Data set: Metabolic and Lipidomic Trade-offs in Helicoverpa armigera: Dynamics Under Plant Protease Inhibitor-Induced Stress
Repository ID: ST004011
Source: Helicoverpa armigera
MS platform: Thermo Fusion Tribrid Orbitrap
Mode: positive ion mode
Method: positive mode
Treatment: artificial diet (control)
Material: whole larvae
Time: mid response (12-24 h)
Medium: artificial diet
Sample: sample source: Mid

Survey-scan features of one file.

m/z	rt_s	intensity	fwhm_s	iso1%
328.8342	416	5.8e4	29	-
399.2485	416	4.9e4	9	-
500.4677	418	5.3e5	16	32
603.3513	418	7.0e4	9	-
671.3386	418	4.2e4	11	-
384.3474	420	6.2e5	60	23
426.4672	420	1.9e5	13	27
510.3561	420	8.2e4	15	45
420.8853	420	7.6e4	148	-
629.4783	420	5.3e4	22	47
786.5295	420	4.2e4	27	66
457.2875	421	2.0e5	16	32
556.8603	421	5.3e4	75	-
306.8522	421	5.1e4	90	-
552.4029	425	5.3e5	16	31
651.4951	425	1.7e5	15	37
883.5343	425	8.0e4	9	-
406.3294	427	9.0e5	64	23
574.3849	427	3.3e5	15	35
544.3639	427	1.8e5	16	44
878.5789	427	1.7e5	9	64
542.3223	427	1.2e5	26	-
631.4554	427	1.1e5	29	-
673.4777	427	1.1e5	13	39
365.3415	427	1.1e5	11	-
906.5458	427	9.6e4	18	34
379.2482	427	9.5e4	29	-
405.3342	427	6.0e4	11	-
747.5506	427	6.0e4	13	-
643.4554	427	5.7e4	51	-
703.5092	427	5.5e4	13	82
695.4596	427	4.6e4	13	-
675.4943	427	4.2e4	20	-
854.5327	427	4.1e4	9	-
617.4762	429	3.1e5	15	48
577.4836	429	2.7e5	22	47
719.5193	429	1.1e5	7	-
639.4583	429	8.8e4	11	34
465.3702	429	6.1e4	16	-
778.5393	429	4.4e4	27	-
607.4559	429	4.3e4	26	-
759.5033	429	4.3e4	16	56
374.3419	430	1.1e6	13	26
507.3062	430	4.0e5	9	25
633.4710	430	2.9e5	13	47
257.2265	430	2.5e5	13	24
461.3741	430	2.3e5	7	28
310.3106	430	2.0e5	16	15
275.2371	430	1.7e5	11	23
804.5537	430	1.5e5	27	-
774.5295	430	1.3e5	33	58
629.4395	430	1.1e5	29	37
357.3020	430	9.7e4	15	-
855.6489	430	9.5e4	9	68
365.1056	430	9.1e4	29	-
626.5002	430	8.9e4	44	46
628.5156	430	8.6e4	38	49
554.5149	430	8.5e4	24	33
655.4534	430	8.4e4	9	-
289.2528	430	8.2e4	13	-
741.5011	430	8.0e4	7	-
407.3673	430	7.9e4	22	-
327.3049	430	7.0e4	13	-
422.3034	430	6.6e4	66	-
612.5211	430	6.6e4	11	30
796.5130	430	6.4e4	9	70
255.2109	430	6.4e4	11	-
563.4290	430	5.8e4	13	-
818.4946	430	5.3e4	11	-
681.9971	430	4.5e4	11	-
231.2108	430	4.3e4	15	-
462.3944	432	8.8e5	13	36
299.2734	432	2.8e5	13	18
271.2421	432	2.6e5	13	28
818.5324	432	2.5e5	15	50
283.2421	432	2.1e5	13	16
966.6311	432	2.0e5	13	63
679.5272	432	1.9e5	16	42
434.3811	432	1.9e5	11	-
301.2527	432	1.4e5	11	-
971.5869	432	1.3e5	9	74
659.4825	432	1.1e5	9	65
269.2265	432	1.1e5	11	-
701.5096	432	1.1e5	13	43
329.3204	432	9.9e4	11	-
259.2421	432	9.0e4	13	-
261.2214	432	9.0e4	13	-
229.1952	432	8.6e4	13	-
434.3859	432	7.3e4	9	-
313.2891	432	6.6e4	11	-
425.3784	432	6.6e4	16	-
243.2108	432	6.5e4	13	-
297.2579	432	5.5e4	11	-
874.7875	432	5.4e4	33	62
287.2370	432	5.0e4	15	-
589.4459	432	4.9e4	53	-
273.2214	432	4.9e4	11	-
808.5846	432	4.6e4	26	-
768.5192	432	4.4e4	15	-
962.6338	432	4.3e4	29	-
796.5501	434	7.7e5	18	51
478.4236	434	5.7e5	15	30
525.2992	434	2.4e5	11	29
558.4375	434	2.0e5	13	32
456.4226	434	1.7e5	13	-
699.4928	434	1.1e5	7	-
745.5362	434	1.0e5	7	40
593.2868	434	8.0e4	13	-
582.4734	434	7.2e4	13	43
816.5182	434	6.7e4	31	-
448.3787	434	6.3e4	13	-
661.2746	434	6.3e4	15	-
342.3368	434	5.0e4	16	-
723.5532	436	2.1e5	15	46
677.5110	436	2.0e5	15	53
639.5035	436	1.1e5	38	-
637.4692	436	1.0e5	11	63
559.4729	436	5.7e4	31	-
606.4729	436	4.5e4	35	-
443.2685	438	1.3e5	16	28
883.6085	438	4.8e4	9	-
615.9579	440	7.0e4	11	-
752.4878	440	6.0e4	15	51
707.5589	440	5.6e4	24	49
739.6071	441	8.8e5	13	44
790.5606	441	5.5e5	33	47
794.5344	441	4.5e5	16	55
449.2855	441	4.0e5	22	21
359.3157	441	2.9e5	15	24
638.4998	441	2.7e5	40	-
806.5549	441	2.7e5	15	39
341.3052	441	2.2e5	20	31
593.4785	441	1.8e5	33	43
648.3906	441	1.5e5	13	42
756.5643	441	1.5e5	13	43
397.2718	441	1.4e5	15	22
697.5372	441	1.4e5	26	51
761.5190	441	1.3e5	13	39
511.2561	441	1.1e5	13	22
437.3416	441	1.0e5	15	-
376.3425	441	7.6e4	13	-
423.2752	441	6.6e4	69	-
828.5380	441	5.0e4	35	32
579.2439	441	4.9e4	18	-
742.6378	441	4.9e4	7	-
801.5778	441	4.2e4	13	-
593.4430	443	1.0e5	11	61
748.5137	443	5.3e4	29	53
832.5711	447	5.5e5	18	53
670.5264	447	1.9e5	24	40
780.5547	447	1.9e5	22	53
571.4296	447	1.3e5	9	46
482.4572	447	1.2e5	35	32
854.5533	447	1.0e5	20	-
948.6212	447	7.2e4	11	70
336.3262	449	1.7e5	24	19
358.3088	449	5.4e4	9	-
557.5623	449	4.6e4	13	-
725.5086	451	3.7e5	13	45
747.4903	451	1.0e5	13	43
607.4678	451	5.4e4	15	42
423.2856	451	4.8e4	22	-
953.5765	451	4.8e4	11	-
549.4165	452	8.9e4	13	70
414.3581	452	8.7e4	15	-
675.4810	452	7.4e4	22	45
855.5568	452	5.6e4	15	-
377.3415	452	5.4e4	15	-
615.4604	454	6.1e5	16	39
590.5149	454	3.0e5	15	45
788.5450	454	1.7e5	18	41
820.5490	454	1.1e5	20	-
699.5528	454	9.9e4	18	44
527.4032	454	9.6e4	11	52
638.5358	454	6.9e4	15	45
637.4425	454	6.2e4	13	45
395.3886	454	5.6e4	20	30
653.5109	454	4.8e4	18	-
423.3835	454	4.3e4	15	-
440.4100	454	4.2e4	22	-
470.4208	456	4.7e4	13	-
634.8768	456	4.6e4	16	-
637.5152	456	4.3e4	13	-
840.5742	458	2.2e5	7	40
955.5919	458	1.9e5	7	54
950.6367	458	1.5e5	11	68
668.5105	458	6.5e4	15	41
505.3900	458	5.6e4	11	65
508.4729	460	7.7e4	13	36
436.3423	460	6.7e4	13	-
947.5035	461	1.7e5	83	-
440.4465	461	1.6e5	16	35
413.2664	463	6.9e5	38	28
494.3609	463	4.1e5	15	30
756.5632	463	2.9e5	11	42
353.3415	463	2.0e5	15	23
725.5687	463	1.7e5	13	45
661.5162	463	1.5e5	20	37
573.2838	463	8.6e4	16	34
568.3285	463	5.1e4	13	-
